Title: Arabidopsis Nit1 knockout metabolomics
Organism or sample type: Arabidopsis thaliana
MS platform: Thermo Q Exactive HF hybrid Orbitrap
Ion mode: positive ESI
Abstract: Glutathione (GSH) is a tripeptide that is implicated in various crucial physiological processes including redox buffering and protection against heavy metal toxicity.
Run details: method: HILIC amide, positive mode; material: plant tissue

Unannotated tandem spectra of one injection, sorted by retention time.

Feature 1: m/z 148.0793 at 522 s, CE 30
tall (above 30% of base peak): 84.045,102.055 | medium (10-30%): 130.050

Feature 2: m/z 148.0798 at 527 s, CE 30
tall (above 30% of base peak): 84.045,102.055,130.050

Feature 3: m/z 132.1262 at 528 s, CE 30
tall (above 30% of base peak): 60.056,72.081,73.084,115.107 | medium (10-30%): 61.059 | short (below 10%): 61.053,98.080,114.103

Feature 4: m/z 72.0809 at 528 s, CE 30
tall (above 30% of base peak): 72.081 | short (below 10%): 55.055

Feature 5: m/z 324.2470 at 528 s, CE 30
tall (above 30% of base peak): 131.129 | short (below 10%): 60.056,72.081,114.103

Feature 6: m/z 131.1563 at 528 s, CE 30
tall (above 30% of base peak): 60.056,72.081,114.103 | short (below 10%): 97.076

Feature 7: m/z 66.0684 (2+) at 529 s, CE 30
tall (above 30% of base peak): 55.055,72.056,72.081,86.071,114.103 | medium (10-30%): 60.056 | short (below 10%): 53.039,55.029,56.050,73.063,76.476,80.050,88.849,97.076

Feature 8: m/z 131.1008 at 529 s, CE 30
tall (above 30% of base peak): 60.056,72.081 | medium (10-30%): 114.103 | short (below 10%): 97.076

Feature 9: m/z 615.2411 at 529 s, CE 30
tall (above 30% of base peak): 131.129 | medium (10-30%): 72.081 | short (below 10%): 60.056,114.103

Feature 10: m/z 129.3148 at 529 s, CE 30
tall (above 30% of base peak): 84.045 | medium (10-30%): 61.011,83.060

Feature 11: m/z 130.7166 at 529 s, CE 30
tall (above 30% of base peak): 60.056,72.081 | medium (10-30%): 114.103 | short (below 10%): 97.076

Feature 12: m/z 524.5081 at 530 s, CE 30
tall (above 30% of base peak): 131.129,216.058 | medium (10-30%): 229.115,451.818

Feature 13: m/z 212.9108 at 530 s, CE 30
tall (above 30% of base peak): 63.945,74.071,75.895,80.085,82.030,82.107,95.007,125.983,139.867,157.173,162.834,177.828,188.149,202.014

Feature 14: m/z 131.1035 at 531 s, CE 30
tall (above 30% of base peak): 60.056,72.081,114.103 | short (below 10%): 97.076

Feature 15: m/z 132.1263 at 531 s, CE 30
tall (above 30% of base peak): 60.056,72.081,73.084,115.106 | medium (10-30%): 61.059 | short (below 10%): 61.053,98.080

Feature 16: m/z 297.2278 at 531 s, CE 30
tall (above 30% of base peak): 131.129 | short (below 10%): 60.056,72.081,114.103

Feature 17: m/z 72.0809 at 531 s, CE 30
tall (above 30% of base peak): 72.081 | short (below 10%): 55.055

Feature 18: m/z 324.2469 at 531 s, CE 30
tall (above 30% of base peak): 131.129 | short (below 10%): 60.056,72.081,114.103

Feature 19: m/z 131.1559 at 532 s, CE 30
tall (above 30% of base peak): 60.056,72.081 | medium (10-30%): 114.103 | short (below 10%): 97.076

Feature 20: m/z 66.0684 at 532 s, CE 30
tall (above 30% of base peak): 55.055,60.056 | short (below 10%): 55.030

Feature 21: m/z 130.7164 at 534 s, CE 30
tall (above 30% of base peak): 60.056,72.081 | medium (10-30%): 114.103 | short (below 10%): 97.076

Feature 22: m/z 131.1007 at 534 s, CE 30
tall (above 30% of base peak): 60.056,72.081,114.103 | short (below 10%): 97.076

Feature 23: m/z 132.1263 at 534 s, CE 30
tall (above 30% of base peak): 60.056,72.081,73.084,115.106 | medium (10-30%): 61.053,61.059 | short (below 10%): 98.079,114.103

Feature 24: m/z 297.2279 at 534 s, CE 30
tall (above 30% of base peak): 131.129 | medium (10-30%): 215.067 | short (below 10%): 60.056,72.081

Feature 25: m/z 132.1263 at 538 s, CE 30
tall (above 30% of base peak): 60.056,72.081,73.084,115.107 | short (below 10%): 61.011,61.053,61.059,86.096,98.080

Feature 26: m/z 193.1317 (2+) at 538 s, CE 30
tall (above 30% of base peak): 193.132 | medium (10-30%): 70.065,149.597,229.154 | short (below 10%): 58.065,59.073,60.081,112.087,112.579,124.076,135.582,175.119,228.171,270.157

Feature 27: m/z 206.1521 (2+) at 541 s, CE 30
tall (above 30% of base peak): 206.152 | short (below 10%): 51.536,58.065,60.081,84.081,86.096,128.107,130.050,131.054,143.154,146.982,184.157,188.001,241.155

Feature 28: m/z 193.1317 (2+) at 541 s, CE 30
tall (above 30% of base peak): 193.132 | medium (10-30%): 70.065,149.598,229.154 | short (below 10%): 58.065,59.073,60.081,112.087,112.579,124.076,135.582,175.119,228.171,270.157

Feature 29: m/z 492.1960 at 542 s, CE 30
tall (above 30% of base peak): 184.074 | short (below 10%): 86.096,125.000

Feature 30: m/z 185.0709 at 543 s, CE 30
tall (above 30% of base peak): 87.100,125.000 | medium (10-30%): 60.081,61.084,126.003 | short (below 10%): 86.097,105.110

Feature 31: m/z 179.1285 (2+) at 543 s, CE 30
tall (above 30% of base peak): 84.081,147.613,179.129,228.171,229.155 | medium (10-30%): 67.054,85.065,92.078,152.071,340.223 | short (below 10%): 70.065,142.087,169.097,183.149

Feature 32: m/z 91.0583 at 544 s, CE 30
tall (above 30% of base peak): 91.058 | short (below 10%): 73.048

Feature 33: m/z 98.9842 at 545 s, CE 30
tall (above 30% of base peak): 98.984 | short (below 10%): 99.056

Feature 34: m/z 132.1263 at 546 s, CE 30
tall (above 30% of base peak): 60.056,72.081,73.084,115.107 | medium (10-30%): 61.059 | short (below 10%): 61.053,98.079

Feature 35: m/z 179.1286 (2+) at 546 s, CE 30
tall (above 30% of base peak): 84.081,147.613,179.129,228.171,229.155 | medium (10-30%): 67.054,85.065,152.071,340.223 | short (below 10%): 70.065,92.078,142.086,169.097,183.149

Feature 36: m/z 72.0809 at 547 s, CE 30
tall (above 30% of base peak): 72.081 | short (below 10%): 55.055

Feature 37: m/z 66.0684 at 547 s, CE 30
tall (above 30% of base peak): 55.055,60.056 | medium (10-30%): 57.318 | short (below 10%): 50.869,55.029,58.875,60.311

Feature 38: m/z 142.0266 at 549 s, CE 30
tall (above 30% of base peak): 60.017,97.879

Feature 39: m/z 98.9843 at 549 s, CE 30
tall (above 30% of base peak): 98.984

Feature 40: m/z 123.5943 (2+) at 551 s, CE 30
tall (above 30% of base peak): 78.063,117.102,183.149,229.155 | medium (10-30%): 58.065,67.054,92.078,123.594,155.118 | short (below 10%): 59.073,95.049,97.052,143.118,230.158

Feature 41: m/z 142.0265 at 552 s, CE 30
tall (above 30% of base peak): 70.065,96.044,96.052,119.955

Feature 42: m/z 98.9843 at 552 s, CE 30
tall (above 30% of base peak): 98.984 | short (below 10%): 99.056

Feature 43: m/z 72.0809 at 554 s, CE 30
tall (above 30% of base peak): 72.081 | short (below 10%): 55.055

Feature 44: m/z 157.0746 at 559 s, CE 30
tall (above 30% of base peak): 111.075 | medium (10-30%): 110.071 | short (below 10%): 96.064

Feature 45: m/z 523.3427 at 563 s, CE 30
tall (above 30% of base peak): 175.119 | short (below 10%): 349.231

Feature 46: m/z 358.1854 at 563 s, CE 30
tall (above 30% of base peak): 184.073 | short (below 10%): 86.096,175.119,358.185

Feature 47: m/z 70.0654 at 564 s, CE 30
tall (above 30% of base peak): 70.065 | short (below 10%): 68.050

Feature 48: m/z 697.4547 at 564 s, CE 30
tall (above 30% of base peak): 175.119 | medium (10-30%): 349.231

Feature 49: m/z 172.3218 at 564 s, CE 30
tall (above 30% of base peak): 52.129,57.580,66.601

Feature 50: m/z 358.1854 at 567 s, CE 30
tall (above 30% of base peak): 184.073 | short (below 10%): 86.096,175.119,358.185

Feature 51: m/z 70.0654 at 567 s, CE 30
tall (above 30% of base peak): 70.065 | short (below 10%): 68.050

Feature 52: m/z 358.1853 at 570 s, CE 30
tall (above 30% of base peak): 184.074 | short (below 10%): 86.097,175.119,358.185

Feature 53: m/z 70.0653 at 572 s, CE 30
tall (above 30% of base peak): 70.065 | short (below 10%): 68.050

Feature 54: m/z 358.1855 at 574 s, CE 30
tall (above 30% of base peak): 184.074 | short (below 10%): 86.097,175.119

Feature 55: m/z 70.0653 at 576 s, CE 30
tall (above 30% of base peak): 70.065 | short (below 10%): 68.050

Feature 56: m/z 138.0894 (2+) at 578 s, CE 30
tall (above 30% of base peak): 72.068 | medium (10-30%): 70.065,84.081,114.103 | short (below 10%): 63.555,69.034,85.076,86.066,97.028,97.077,112.039,131.129,138.091,215.148

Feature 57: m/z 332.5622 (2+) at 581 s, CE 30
tall (above 30% of base peak): 123.055,136.062 | medium (10-30%): 97.029,428.037 | short (below 10%): 106.029,124.059,232.083,348.071

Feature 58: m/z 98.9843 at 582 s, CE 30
tall (above 30% of base peak): 98.984 | short (below 10%): 99.044,99.055

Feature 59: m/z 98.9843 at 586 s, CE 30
tall (above 30% of base peak): 98.984 | short (below 10%): 99.044,99.055,99.092

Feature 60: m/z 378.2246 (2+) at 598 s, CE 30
tall (above 30% of base peak): 378.224 | medium (10-30%): 70.065,313.703 | short (below 10%): 84.044,102.055,203.103,270.187,277.175,314.205,325.704,334.708,369.219,369.714,518.308

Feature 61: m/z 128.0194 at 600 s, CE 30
tall (above 30% of base peak): 82.065 | medium (10-30%): 51.489,53.220,58.184,64.719,79.746,89.829,100.076

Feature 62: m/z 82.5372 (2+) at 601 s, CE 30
tall (above 30% of base peak): 71.029,80.034 | medium (10-30%): 71.530 | short (below 10%): 80.535,100.024

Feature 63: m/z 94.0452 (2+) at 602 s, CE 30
tall (above 30% of base peak): 71.029,80.034 | medium (10-30%): 71.530 | short (below 10%): 54.027,62.024,80.535

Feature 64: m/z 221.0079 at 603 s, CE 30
tall (above 30% of base peak): 179.982,197.992 | medium (10-30%): 72.011,119.028

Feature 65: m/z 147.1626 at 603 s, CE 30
tall (above 30% of base peak): 72.081,73.084,113.116 | medium (10-30%): 130.142 | short (below 10%): 58.065,75.092,84.081,85.084

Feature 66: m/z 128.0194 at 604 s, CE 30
tall (above 30% of base peak): 82.065 | medium (10-30%): 57.611,81.557,114.184

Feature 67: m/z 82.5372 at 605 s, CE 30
tall (above 30% of base peak): 71.029 | medium (10-30%): 56.050,80.034 | short (below 10%): 55.055

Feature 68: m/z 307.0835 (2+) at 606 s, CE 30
tall (above 30% of base peak): 84.044,130.050,231.044 | medium (10-30%): 76.039,177.033,179.049,235.021,243.043,355.074 | short (below 10%): 131.044,140.016,162.022,257.077,275.568

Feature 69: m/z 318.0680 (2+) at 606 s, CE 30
tall (above 30% of base peak): 76.039,84.044,130.050,190.098,238.119,253.547,286.552,318.068,506.086 | medium (10-30%): 257.077,282.109,346.057,348.072,380.045

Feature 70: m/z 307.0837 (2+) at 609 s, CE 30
tall (above 30% of base peak): 84.045,130.050,231.044 | medium (10-30%): 76.039,177.033,179.049,235.021,243.043,355.074 | short (below 10%): 131.045,211.021,257.077,275.568,298.570

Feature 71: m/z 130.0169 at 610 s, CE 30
tall (above 30% of base peak): 84.044 | medium (10-30%): 113.116 | short (below 10%): 56.050,84.081,85.084

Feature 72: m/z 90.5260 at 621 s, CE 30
tall (above 30% of base peak): 72.081 | medium (10-30%): 56.671,56.965,81.604 | short (below 10%): 77.735,84.150

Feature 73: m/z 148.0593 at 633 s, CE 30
tall (above 30% of base peak): 63.007,73.084,84.044 | medium (10-30%): 124.009

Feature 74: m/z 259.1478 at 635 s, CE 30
tall (above 30% of base peak): 89.927,146.061,220.157,239.185

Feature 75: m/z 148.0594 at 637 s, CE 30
tall (above 30% of base peak): 55.055,63.007,70.016,73.084,74.088,80.069,84.044,104.030,130.050

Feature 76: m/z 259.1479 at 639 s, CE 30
tall (above 30% of base peak): 68.404,72.479,84.960,146.060

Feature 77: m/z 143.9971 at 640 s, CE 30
tall (above 30% of base peak): 56.880,66.807,81.129,98.060,98.366

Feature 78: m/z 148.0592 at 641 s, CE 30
tall (above 30% of base peak): 60.016,72.081,73.028,82.065,84.044,148.060

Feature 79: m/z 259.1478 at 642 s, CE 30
tall (above 30% of base peak): 108.779,131.823,145.347,146.060,216.726,216.746,237.494

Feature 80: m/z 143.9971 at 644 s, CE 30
tall (above 30% of base peak): 98.060 | medium (10-30%): 94.855

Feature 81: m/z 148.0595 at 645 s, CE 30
tall (above 30% of base peak): 55.973,60.980,73.084,84.045,103.038,148.060

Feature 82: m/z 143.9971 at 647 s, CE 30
tall (above 30% of base peak): 54.969,80.088,98.060

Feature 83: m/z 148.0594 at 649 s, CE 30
tall (above 30% of base peak): 63.006,70.209,84.044,113.829,129.864

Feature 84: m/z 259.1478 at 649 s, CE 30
tall (above 30% of base peak): 146.060,216.022 | medium (10-30%): 56.350,91.318,91.496,174.056,192.592,229.536,244.496,250.589

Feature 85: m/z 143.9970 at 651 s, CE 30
tall (above 30% of base peak): 60.949,84.044,98.060

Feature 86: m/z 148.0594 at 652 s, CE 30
tall (above 30% of base peak): 54.452,55.055,84.044,144.999

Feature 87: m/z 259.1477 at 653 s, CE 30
tall (above 30% of base peak): 216.005,216.029 | medium (10-30%): 64.990,146.061

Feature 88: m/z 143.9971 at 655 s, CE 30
tall (above 30% of base peak): 84.044,98.060

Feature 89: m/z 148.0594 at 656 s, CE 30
tall (above 30% of base peak): 55.055,76.007,84.044,129.833,148.060

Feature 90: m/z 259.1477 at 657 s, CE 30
tall (above 30% of base peak): 80.844,89.142,112.234,184.921,216.009,216.033

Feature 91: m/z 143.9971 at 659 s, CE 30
tall (above 30% of base peak): 98.060 | medium (10-30%): 70.065
